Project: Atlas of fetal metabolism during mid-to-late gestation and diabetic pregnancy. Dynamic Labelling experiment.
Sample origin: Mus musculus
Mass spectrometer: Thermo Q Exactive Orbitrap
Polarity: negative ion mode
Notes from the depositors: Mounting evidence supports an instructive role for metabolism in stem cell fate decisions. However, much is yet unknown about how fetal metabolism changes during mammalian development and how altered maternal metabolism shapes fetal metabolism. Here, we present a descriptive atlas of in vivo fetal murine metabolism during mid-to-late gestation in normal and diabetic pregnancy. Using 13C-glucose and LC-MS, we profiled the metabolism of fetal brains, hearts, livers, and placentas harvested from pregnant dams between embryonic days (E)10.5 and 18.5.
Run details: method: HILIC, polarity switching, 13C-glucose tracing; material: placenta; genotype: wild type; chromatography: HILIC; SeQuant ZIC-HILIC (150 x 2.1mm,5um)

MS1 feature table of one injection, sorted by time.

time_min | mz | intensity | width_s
8.42 | 154.995 | 8.7e4 | 13
8.42 | 477.904 | 7.3e4 | 23
8.42 | 137.026 | 6.6e4 | 13
8.42 | 455.922 | 5.6e4 | 23
8.42 | 90.026 | 4.6e4 | 36
8.42 | 499.886 | 4.3e4 | 33
8.42 | 597.862 | 3.4e4 | 23
8.42 | 310.530 | 3.1e4 | 13
8.42 | 280.012 | 3.0e4 | 46
8.42 | 289.017 | 2.9e4 | 20
8.42 | 230.990 | 2.8e4 | 17
8.42 | 515.860 | 2.4e4 | 26
8.42 | 401.909 | 2.1e4 | 23
8.42 | 613.836 | 2.0e4 | 16
8.42 | 196.060 | 1.9e4 | 23
8.48 | 158.924 | 1.9e5 | 30
8.48 | 434.862 | 1.8e5 | 17
8.48 | 308.056 | 1.8e5 | 30
8.48 | 136.960 | 1.7e5 | 33
8.48 | 412.880 | 1.6e5 | 13
8.48 | 356.998 | 1.4e5 | 20
8.48 | 254.912 | 1.3e5 | 26
8.48 | 236.901 | 1.2e5 | 26
8.48 | 196.893 | 1.2e5 | 16
8.48 | 746.280 | 9.1e4 | 16
8.48 | 232.901 | 8.3e4 | 26
8.48 | 220.898 | 8.2e4 | 43
8.48 | 318.875 | 8.0e4 | 30
8.48 | 445.016 | 7.8e4 | 20
8.48 | 330.878 | 7.7e4 | 20
8.48 | 334.878 | 7.7e4 | 17
8.48 | 554.820 | 7.4e4 | 17
8.48 | 220.882 | 6.9e4 | 20
8.48 | 352.860 | 6.8e4 | 23
8.48 | 372.116 | 6.5e4 | 16
8.48 | 296.121 | 6.3e4 | 16
8.48 | 420.020 | 6.1e4 | 20
8.48 | 450.836 | 6.0e4 | 17
8.48 | 261.037 | 5.4e4 | 20
8.48 | 575.880 | 5.4e4 | 20
8.48 | 236.872 | 5.0e4 | 37
8.48 | 673.857 | 4.1e4 | 13
8.48 | 255.074 | 4.0e4 | 20
8.48 | 356.860 | 3.8e4 | 17
8.48 | 570.794 | 3.6e4 | 17
8.48 | 387.116 | 3.6e4 | 20
8.48 | 307.150 | 3.1e4 | 13
8.48 | 180.898 | 3.1e4 | 26
8.48 | 196.949 | 2.7e4 | 20
8.48 | 553.899 | 2.7e4 | 13
8.48 | 476.955 | 2.6e4 | 17
8.48 | 451.124 | 2.3e4 | 20
8.48 | 156.947 | 2.3e4 | 23
8.48 | 276.894 | 2.1e4 | 27
8.48 | 619.844 | 1.8e4 | 17
8.48 | 334.849 | 1.5e4 | 13
8.48 | 185.075 | 1.5e4 | 23
8.53 | 348.024 | 1.0e5 | 20
8.53 | 456.844 | 9.6e4 | 23
8.53 | 238.909 | 7.5e4 | 43
8.53 | 269.053 | 7.4e4 | 20
8.53 | 532.839 | 7.3e4 | 13
8.53 | 328.936 | 7.0e4 | 13
8.53 | 285.048 | 6.1e4 | 20
8.53 | 610.163 | 5.7e4 | 20
8.53 | 336.060 | 5.7e4 | 17
8.53 | 326.972 | 4.7e4 | 17
8.53 | 178.883 | 4.6e4 | 20
8.53 | 472.818 | 4.2e4 | 20
8.53 | 576.802 | 4.1e4 | 20
8.53 | 565.009 | 3.4e4 | 37
8.53 | 126.002 | 3.2e4 | 30
8.53 | 351.036 | 3.1e4 | 17
8.53 | 674.779 | 2.6e4 | 13
8.53 | 592.776 | 2.4e4 | 13
8.53 | 286.012 | 2.4e4 | 78
8.53 | 254.936 | 2.3e4 | 17
8.53 | 476.818 | 1.3e4 | 13
8.59 | 152.985 | 1.4e5 | 17
8.59 | 158.942 | 5.7e4 | 87
8.59 | 582.119 | 4.9e4 | 20
8.59 | 277.036 | 3.4e4 | 13
8.59 | 276.865 | 3.1e4 | 37
8.59 | 274.954 | 2.3e4 | 20
8.59 | 122.034 | 2.3e4 | 44
8.59 | 489.991 | 2.0e4 | 13
8.59 | 174.916 | 1.8e4 | 84
8.65 | 306.082 | 1.1e5 | 17
8.65 | 72.992 | 1.1e5 | 26
8.65 | 308.991 | 1.0e5 | 13
8.65 | 435.117 | 8.1e4 | 20
8.65 | 378.979 | 5.7e4 | 27
8.65 | 133.021 | 4.5e4 | 20
8.65 | 386.967 | 4.4e4 | 20
8.65 | 241.544 | 3.9e4 | 13
8.65 | 398.128 | 3.2e4 | 33
8.65 | 387.008 | 2.8e4 | 13
8.65 | 137.023 | 2.4e4 | 47
8.65 | 396.852 | 1.9e4 | 23
8.65 | 125.899 | 1.9e4 | 44
8.70 | 504.082 | 1.7e5 | 20
8.70 | 292.042 | 1.5e5 | 23
8.70 | 293.045 | 8.9e4 | 20
8.70 | 314.964 | 7.6e4 | 10
8.70 | 260.891 | 7.4e4 | 71
8.70 | 143.045 | 7.0e4 | 20
8.70 | 272.088 | 5.8e4 | 37
8.70 | 651.113 | 4.6e4 | 13
8.70 | 177.032 | 4.0e4 | 13
8.70 | 602.058 | 3.9e4 | 13
8.70 | 408.990 | 3.7e4 | 17
8.70 | 358.868 | 3.2e4 | 30
8.70 | 294.048 | 3.2e4 | 20
8.70 | 478.826 | 2.6e4 | 20
8.70 | 340.857 | 2.5e4 | 27
8.70 | 175.017 | 2.4e4 | 13
8.70 | 721.095 | 2.0e4 | 20
8.70 | 380.849 | 2.0e4 | 17
8.76 | 174.945 | 2.0e5 | 47
8.76 | 236.987 | 1.5e5 | 17
8.76 | 125.023 | 1.3e5 | 17
8.76 | 320.995 | 1.1e5 | 17
8.76 | 141.018 | 9.1e4 | 17
8.76 | 285.018 | 7.3e4 | 13
8.76 | 219.047 | 6.9e4 | 17
8.76 | 159.028 | 6.7e4 | 17
8.76 | 177.039 | 6.5e4 | 17
8.76 | 444.089 | 6.4e4 | 20
8.76 | 234.912 | 6.3e4 | 48
8.76 | 135.032 | 5.3e4 | 30
8.76 | 526.063 | 4.3e4 | 13
8.76 | 439.094 | 4.0e4 | 13
8.76 | 418.972 | 3.9e4 | 13
8.76 | 235.990 | 3.6e4 | 17
8.76 | 183.026 | 3.5e4 | 13
8.76 | 302.985 | 3.2e4 | 13
8.76 | 360.969 | 3.1e4 | 17
8.76 | 421.074 | 2.8e4 | 24
8.76 | 205.051 | 2.4e4 | 13
8.76 | 83.012 | 2.1e4 | 84
8.76 | 126.054 | 1.5e4 | 40
8.76 | 100.002 | 1.4e4 | 64
8.76 | 117.054 | 1.3e4 | 71
8.81 | 75.007 | 1.9e5 | 33
8.81 | 117.018 | 1.8e5 | 17
8.81 | 283.029 | 1.6e5 | 17
8.81 | 535.035 | 1.5e5 | 27
8.81 | 228.995 | 1.5e5 | 30
8.81 | 228.047 | 1.1e5 | 17
8.81 | 394.066 | 1.1e5 | 13
8.81 | 157.010 | 1.1e5 | 30
8.81 | 99.007 | 9.4e4 | 17
8.81 | 361.005 | 9.0e4 | 13
8.81 | 143.033 | 8.0e4 | 24
8.81 | 217.028 | 7.4e4 | 13
8.81 | 348.954 | 6.2e4 | 27
8.81 | 271.104 | 6.1e4 | 13
8.81 | 605.191 | 5.7e4 | 58
8.81 | 342.977 | 5.2e4 | 13
8.81 | 97.028 | 4.0e4 | 27
8.81 | 221.011 | 3.9e4 | 13
8.81 | 644.177 | 2.8e4 | 23
8.81 | 311.096 | 2.6e4 | 13
8.81 | 263.076 | 2.5e4 | 27
8.81 | 360.009 | 2.5e4 | 27
8.81 | 623.118 | 1.9e4 | 20
8.81 | 173.044 | 1.6e4 | 81
8.81 | 315.021 | 1.3e4 | 20
8.87 | 383.118 | 2.1e5 | 27
8.87 | 230.995 | 1.7e5 | 17
8.87 | 319.042 | 1.5e5 | 27
8.87 | 425.128 | 1.3e5 | 27
8.87 | 405.100 | 1.3e5 | 24
8.87 | 221.065 | 1.2e5 | 27
8.87 | 706.986 | 9.9e4 | 21
8.87 | 443.139 | 7.0e4 | 27
8.87 | 171.999 | 6.7e4 | 20
8.87 | 281.087 | 5.3e4 | 27
8.87 | 728.968 | 3.8e4 | 17
8.87 | 426.063 | 3.6e4 | 14
8.87 | 196.011 | 3.0e4 | 17
8.87 | 150.979 | 2.7e4 | 14
8.87 | 119.033 | 2.1e4 | 37
8.87 | 132.866 | 2.0e4 | 13
8.87 | 525.141 | 1.4e4 | 13
8.87 | 124.039 | 1.3e4 | 51
8.92 | 522.039 | 1.8e5 | 21
8.92 | 453.019 | 1.4e5 | 24
8.92 | 285.029 | 1.3e5 | 21
8.92 | 283.524 | 1.1e5 | 21
8.92 | 685.004 | 1.0e5 | 17
8.92 | 609.008 | 8.9e4 | 21
8.92 | 593.047 | 6.4e4 | 21
8.92 | 262.993 | 5.4e4 | 24
8.92 | 590.037 | 4.7e4 | 17
8.92 | 386.014 | 4.0e4 | 14
8.92 | 603.001 | 3.7e4 | 17
8.92 | 630.990 | 3.3e4 | 14
8.92 | 528.060 | 3.0e4 | 17
8.92 | 459.039 | 2.4e4 | 14
8.92 | 539.136 | 2.4e4 | 17
8.92 | 826.944 | 2.2e4 | 17
8.92 | 624.983 | 1.7e4 | 14
8.92 | 174.039 | 1.4e4 | 41
8.98 | 447.061 | 1.8e5 | 21
8.98 | 258.991 | 1.5e5 | 17
8.98 | 402.079 | 7.9e4 | 20
8.98 | 304.060 | 7.7e4 | 21
8.98 | 140.070 | 5.3e4 | 85
8.98 | 300.883 | 3.0e4 | 74
8.98 | 316.857 | 1.4e4 | 17
9.04 | 536.066 | 1.7e5 | 21
9.04 | 203.102 | 1.1e5 | 14
9.04 | 469.042 | 5.5e4 | 17
9.04 | 282.027 | 4.5e4 | 24
9.04 | 772.216 | 3.8e4 | 14
9.04 | 480.998 | 3.2e4 | 14
9.04 | 200.985 | 3.0e4 | 24
9.04 | 267.530 | 2.5e4 | 14
9.04 | 167.943 | 1.9e4 | 74
9.04 | 247.031 | 1.9e4 | 14
9.04 | 168.519 | 1.7e4 | 14
9.04 | 313.033 | 1.5e4 | 27
9.10 | 180.520 | 1.1e5 | 21
9.10 | 282.083 | 8.0e4 | 21
9.10 | 175.023 | 6.2e4 | 41
9.10 | 482.008 | 5.6e4 | 17
9.10 | 150.040 | 5.0e4 | 21
9.10 | 600.126 | 4.3e4 | 14
9.10 | 240.888 | 3.1e4 | 87
9.10 | 400.005 | 2.9e4 | 17
9.10 | 403.145 | 2.8e4 | 14
9.10 | 149.008 | 2.6e4 | 48
9.10 | 387.106 | 2.3e4 | 17
9.10 | 525.971 | 2.1e4 | 14
9.10 | 220.917 | 1.3e4 | 41
9.10 | 185.117 | 1.2e4 | 41
9.16 | 224.914 | 9.8e4 | 68
9.16 | 406.013 | 6.6e4 | 21
9.16 | 378.979 | 5.4e4 | 21
9.16 | 160.960 | 3.4e4 | 14
9.16 | 198.935 | 3.2e4 | 58
9.16 | 503.989 | 3.2e4 | 17
9.16 | 427.995 | 2.9e4 | 14
9.16 | 168.980 | 2.9e4 | 24
9.16 | 332.109 | 2.8e4 | 17
9.16 | 259.036 | 2.4e4 | 14
9.16 | 259.007 | 2.0e4 | 14
9.16 | 259.033 | 1.9e4 | 14
9.16 | 519.050 | 1.5e4 | 14
9.21 | 199.000 | 1.0e5 | 21
9.21 | 281.003 | 6.8e4 | 21
9.21 | 383.999 | 5.6e4 | 21
9.21 | 252.923 | 3.7e4 | 58
9.21 | 336.999 | 3.3e4 | 17
9.21 | 212.953 | 3.2e4 | 14
9.21 | 263.041 | 3.0e4 | 41
9.21 | 373.098 | 3.0e4 | 17
9.21 | 122.034 | 1.9e4 | 24
9.21 | 196.927 | 1.7e4 | 71
9.21 | 193.025 | 1.5e4 | 31
9.21 | 267.957 | 1.4e4 | 37
9.21 | 167.052 | 1.4e4 | 37
9.21 | 123.018 | 1.1e4 | 31
9.27 | 103.002 | 1.0e5 | 21
9.27 | 298.022 | 6.2e4 | 14
9.27 | 359.988 | 5.0e4 | 20
9.27 | 226.038 | 3.6e4 | 17
9.27 | 257.077 | 2.8e4 | 14
9.27 | 73.913 | 2.8e4 | 24
9.27 | 564.061 | 2.1e4 | 14
9.27 | 160.024 | 2.0e4 | 21
9.27 | 94.976 | 1.8e4 | 54
9.27 | 131.035 | 1.8e4 | 38
9.27 | 166.060 | 1.8e4 | 71
9.27 | 232.009 | 1.4e4 | 24
9.27 | 240.142 | 1.1e4 | 34
9.33 | 549.950 | 1.8e5 | 20
9.33 | 424.975 | 1.7e5 | 20
9.33 | 625.945 | 9.2e4 | 17
9.33 | 647.926 | 7.3e4 | 20
9.33 | 571.932 | 6.6e4 | 20
9.33 | 349.052 | 5.3e4 | 27
9.33 | 669.908 | 5.2e4 | 20
9.33 | 543.942 | 5.1e4 | 20
9.33 | 158.923 | 4.9e4 | 20
9.33 | 211.000 | 4.5e4 | 24
9.33 | 297.069 | 4.3e4 | 14
9.33 | 118.997 | 3.9e4 | 27
9.33 | 565.923 | 3.7e4 | 17
9.33 | 522.951 | 3.2e4 | 14
9.33 | 392.075 | 3.1e4 | 17
9.33 | 307.150 | 2.7e4 | 31
9.33 | 691.890 | 2.6e4 | 14
9.33 | 195.007 | 2.3e4 | 14
9.33 | 566.914 | 1.6e4 | 14
9.33 | 347.058 | 1.4e4 | 17
9.38 | 261.072 | 6.7e4 | 14
9.38 | 446.957 | 5.4e4 | 20
9.38 | 308.977 | 5.4e4 | 21
9.38 | 587.180 | 4.5e4 | 24
9.38 | 243.061 | 3.6e4 | 17
9.38 | 271.999 | 3.5e4 | 17
9.38 | 593.913 | 3.4e4 | 17
9.38 | 544.932 | 2.6e4 | 14
9.38 | 468.938 | 2.4e4 | 17
9.38 | 260.123 | 1.5e4 | 20
9.38 | 443.139 | 1.4e4 | 14
9.38 | 173.081 | 1.2e4 | 37
9.38 | 140.045 | 9.5e3 | 27
9.44 | 687.194 | 9.4e4 | 27
9.44 | 73.914 | 5.9e4 | 20
9.44 | 244.905 | 5.7e4 | 44
9.44 | 763.188 | 5.4e4 | 24
9.44 | 288.083 | 5.2e4 | 24
9.44 | 545.170 | 4.3e4 | 27
9.44 | 226.980 | 2.3e4 | 34
9.44 | 221.065 | 1.9e4 | 17
9.44 | 74.025 | 1.3e4 | 14
9.44 | 236.104 | 1.2e4 | 37
9.50 | 258.991 | 7.0e4 | 20
9.50 | 113.023 | 5.3e4 | 24
9.50 | 264.907 | 4.5e4 | 51
9.50 | 991.687 | 4.3e4 | 24
9.50 | 567.152 | 3.9e4 | 24
9.50 | 991.486 | 3.8e4 | 27
9.50 | 304.900 | 3.3e4 | 44
9.50 | 991.887 | 2.9e4 | 20
9.50 | 589.134 | 2.7e4 | 17
9.50 | 826.405 | 2.5e4 | 17
9.50 | 110.968 | 2.1e4 | 17
9.50 | 785.171 | 2.0e4 | 20
9.50 | 216.933 | 2.0e4 | 13
9.50 | 312.913 | 1.9e4 | 30
9.50 | 304.077 | 1.9e4 | 13
9.50 | 307.994 | 1.9e4 | 41
9.50 | 171.959 | 1.8e4 | 44
9.50 | 370.871 | 1.6e4 | 34
9.50 | 238.928 | 1.5e4 | 41
9.50 | 237.931 | 1.4e4 | 27
9.50 | 793.158 | 1.4e4 | 13
9.50 | 144.974 | 1.2e4 | 13
9.50 | 156.950 | 9.6e3 | 27
9.55 | 742.065 | 1.9e5 | 20
9.55 | 228.930 | 1.5e5 | 41
9.55 | 274.140 | 1.5e5 | 17
9.55 | 309.505 | 1.3e5 | 17
9.55 | 162.959 | 1.2e5 | 41
9.55 | 188.938 | 1.0e5 | 44
9.55 | 232.923 | 8.2e4 | 24
9.55 | 204.912 | 7.4e4 | 51
9.55 | 206.948 | 4.7e4 | 48
9.55 | 302.146 | 4.5e4 | 13
9.55 | 294.902 | 4.4e4 | 41
9.55 | 334.895 | 3.9e4 | 34
9.55 | 826.071 | 3.8e4 | 37
9.55 | 310.876 | 3.7e4 | 34
9.55 | 620.017 | 3.6e4 | 13
9.55 | 173.956 | 3.2e4 | 20
9.55 | 280.881 | 2.5e4 | 44
9.55 | 764.047 | 2.4e4 | 13
9.55 | 825.903 | 2.4e4 | 24
9.55 | 310.007 | 2.3e4 | 13
9.55 | 312.010 | 2.3e4 | 41
9.55 | 155.945 | 2.2e4 | 30
9.55 | 350.868 | 2.1e4 | 34
9.55 | 400.866 | 1.8e4 | 20
9.55 | 277.923 | 1.8e4 | 30
9.55 | 268.923 | 1.5e4 | 34
9.55 | 134.972 | 1.5e4 | 41
9.55 | 178.932 | 1.4e4 | 34
9.55 | 220.935 | 1.2e4 | 24
9.61 | 206.966 | 1.1e5 | 20
9.61 | 338.065 | 5.6e4 | 20
9.61 | 423.991 | 5.3e4 | 17
9.61 | 614.238 | 3.6e4 | 13
9.61 | 208.933 | 3.5e4 | 13
9.61 | 170.100 | 1.7e4 | 71
9.66 | 236.022 | 1.3e5 | 17
9.66 | 322.043 | 4.5e4 | 20
9.66 | 337.043 | 3.5e4 | 17
9.66 | 209.975 | 3.0e4 | 20
9.66 | 767.243 | 2.2e4 | 30
9.72 | 288.948 | 2.0e5 | 23
9.72 | 303.082 | 1.7e5 | 17
9.72 | 105.018 | 1.6e5 | 23
9.72 | 210.971 | 1.3e5 | 27
9.72 | 285.072 | 1.1e5 | 17
9.72 | 96.963 | 8.3e4 | 17
9.72 | 270.938 | 7.6e4 | 10
9.72 | 216.917 | 5.6e4 | 27
9.72 | 313.003 | 5.6e4 | 30
9.72 | 287.952 | 4.6e4 | 20
9.72 | 138.986 | 4.0e4 | 30
9.72 | 366.925 | 3.5e4 | 10
9.72 | 868.290 | 1.6e4 | 27
9.72 | 152.985 | 1.3e4 | 20
9.78 | 288.958 | 1.7e5 | 13
9.78 | 351.055 | 1.4e5 | 17
9.78 | 665.065 | 1.1e5 | 17
